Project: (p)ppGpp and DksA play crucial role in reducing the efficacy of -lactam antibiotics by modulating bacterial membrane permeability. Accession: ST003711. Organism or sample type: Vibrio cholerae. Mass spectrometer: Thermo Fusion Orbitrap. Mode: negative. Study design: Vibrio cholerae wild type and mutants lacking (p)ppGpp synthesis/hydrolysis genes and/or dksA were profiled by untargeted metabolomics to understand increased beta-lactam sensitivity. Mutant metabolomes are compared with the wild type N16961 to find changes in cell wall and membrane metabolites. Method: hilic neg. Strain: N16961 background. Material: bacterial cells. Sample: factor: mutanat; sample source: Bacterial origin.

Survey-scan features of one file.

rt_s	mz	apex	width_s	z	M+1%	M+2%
449	533.9924	9.0e4	40	2	36	-
450	427.0187	1.3e6	41	-	-	-
450	143.0208	8.5e5	43	1	4	-
450	141.0377	2.7e5	22	-	-	-
450	225.0242	2.5e5	43	-	-	-
450	756.0405	1.1e5	18	-	-	-
450	686.5195	9.4e4	22	-	-	-
450	645.0163	7.9e4	25	2	43	-
450	390.0342	7.8e4	38	-	-	-
450	769.0246	7.4e4	22	-	-	-
450	996.9906	6.5e4	27	-	-	-
450	966.0222	6.5e4	27	2	73	-
452	140.9965	3.1e5	13	-	-	-
452	780.5034	1.5e5	27	-	-	-
452	304.9561	6.9e4	29	-	-	-
454	780.0019	3.8e5	29	-	-	-
454	838.0438	2.4e5	22	-	-	-
454	141.0363	2.4e5	11	-	-	-
454	926.9682	2.2e5	34	1	24	-
454	809.5250	2.1e5	23	-	-	-
454	141.4635	1.5e5	18	-	-	-
454	973.5316	1.4e5	16	-	-	-
454	264.0161	1.3e5	45	-	-	-
454	727.5213	1.2e5	25	2	44	-
454	838.5452	1.1e5	22	-	-	-
454	860.9954	9.1e4	36	-	-	-
454	913.0401	8.6e4	20	-	-	-
454	985.5121	8.6e4	20	-	-	-
454	411.9909	7.8e4	43	-	-	-
454	792.4842	7.7e4	31	2	49	-
454	797.5439	7.1e4	20	-	-	-
456	305.0232	3.9e7	41	1	9	1
456	387.0263	3.5e7	36	1	11	2
456	469.0293	2.4e7	32	1	13	3
456	223.0201	2.1e7	43	1	6	-
456	551.0325	1.8e7	29	1	15	4
456	633.0355	1.1e7	29	1	17	4
456	715.0385	6.6e6	29	1	19	5
456	797.0419	2.2e6	29	1	19	6
456	903.0066	1.3e6	29	1	23	6
